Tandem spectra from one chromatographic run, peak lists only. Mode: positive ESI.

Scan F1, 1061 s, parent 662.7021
196.0874=16
218.0844=96
236.0997=30
336.1364=815
337.1512=195
338.1098=20
339.1934=18
354.1533=94
355.1956=16
449.2528=350
450.1977=69
477.2123=23
489.3142=24
549.2808=1000
550.2491=218
551.1812=40
562.3184=17
645.3394=18

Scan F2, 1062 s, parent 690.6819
218.1141=64
232.1263=163
336.1332=459
337.2034=118
350.1656=998
351.2017=211
352.1868=46
354.1475=43
368.1829=113
369.1878=35
463.2532=272
464.2201=73
477.2691=145
563.2648=1000
564.2870=224
565.3514=64
577.3036=518
578.2489=119

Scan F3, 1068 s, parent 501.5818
305.1667=323
346.0811=158
353.1427=264
359.1676=181
394.1370=446
395.1306=208
434.0655=152
443.3220=343
446.2847=115
455.3090=138
469.4100=1000
470.3966=171
479.5092=131
480.6519=131
481.2875=134
485.3257=105
491.3498=160
499.9460=182

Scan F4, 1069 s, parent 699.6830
196.1140=75
197.1542=38
210.1781=96
214.0361=37
408.3189=177
427.2473=26
441.2908=43
526.3317=29
541.2948=39
638.3359=32
639.2056=25
640.2599=29
653.6313=34
654.3145=1000
655.3015=234
656.2905=28
677.4454=30
682.4406=99

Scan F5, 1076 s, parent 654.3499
196.1210=764
210.1370=1000
214.1121=536
228.1626=362
314.2017=99
427.1942=193
441.2395=147
527.3326=343
528.3236=136
541.2544=408
542.2660=145
597.2604=95
609.3213=82
626.3771=273
627.3635=101
634.0441=211
637.3574=85
641.2921=88

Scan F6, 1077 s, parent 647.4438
296.2452=62
352.2726=101
353.3080=108
354.2532=64
535.2523=54
557.2821=88
582.3927=59
591.5098=63
603.2898=376
604.3636=111
609.4772=732
610.4780=238
619.3645=87
626.4406=66
627.4634=1000
628.4084=236
629.3610=334
630.3789=197

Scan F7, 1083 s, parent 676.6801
218.0901=127
232.1359=88
336.1385=869
337.1440=119
350.1678=403
351.1496=83
354.1420=62
368.2268=61
449.2345=160
450.2368=39
463.2494=262
464.2723=54
549.2460=411
550.2703=95
563.2843=1000
564.2687=187
565.3379=47
668.2567=46

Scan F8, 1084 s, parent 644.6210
296.3071=88
324.3168=45
330.1751=28
352.3323=250
353.3126=80
354.3948=31
404.3541=25
410.3375=25
422.4102=65
580.5375=40
590.4958=92
591.4896=52
598.4756=68
608.4668=1000
609.4485=474
625.8485=42
626.4444=581
627.4658=209

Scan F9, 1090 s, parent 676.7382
218.0506=124
232.0830=122
336.1729=1000
337.1912=219
350.1621=474
351.1905=123
354.1650=85
368.2301=73
449.2406=173
450.2545=75
463.2385=303
464.2432=96
549.2778=536
550.3058=117
563.3022=998
564.2933=268
565.2572=49
668.3782=57

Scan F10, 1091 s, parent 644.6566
257.2342=34
296.2496=66
324.3583=52
330.1432=36
352.3065=247
353.3157=37
396.3076=39
410.3643=55
418.4071=61
422.3502=54
580.4547=45
590.4369=74
591.5135=69
608.4624=1000
609.4479=422
626.4323=530
627.0839=49
627.4095=240

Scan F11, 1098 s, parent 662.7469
218.0986=108
219.0896=17
236.1405=36
336.1509=838
337.1211=163
338.1282=38
354.1747=79
449.2256=273
450.2269=78
467.2237=47
495.3040=81
496.1745=24
549.2748=1000
550.2471=203
551.2651=217
552.3514=44
607.2648=122
620.6511=18

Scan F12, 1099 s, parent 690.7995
218.0841=52
232.0980=235
233.0762=49
336.1992=536
337.1556=124
350.1810=850
351.1216=111
352.1107=47
368.2537=88
463.2737=332
464.3801=48
477.3051=162
563.2927=1000
564.2820=243
577.2702=606
578.2288=133
657.5345=46
671.8582=52

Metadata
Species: Fungi
Acquired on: amaZon X
Preparation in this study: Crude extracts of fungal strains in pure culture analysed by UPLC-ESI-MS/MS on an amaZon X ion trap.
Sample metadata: setting: root endosphere isolate; material: crude extract of pure fungal culture; method: UPLC-ESI-MS/MS, amaZon X
Title: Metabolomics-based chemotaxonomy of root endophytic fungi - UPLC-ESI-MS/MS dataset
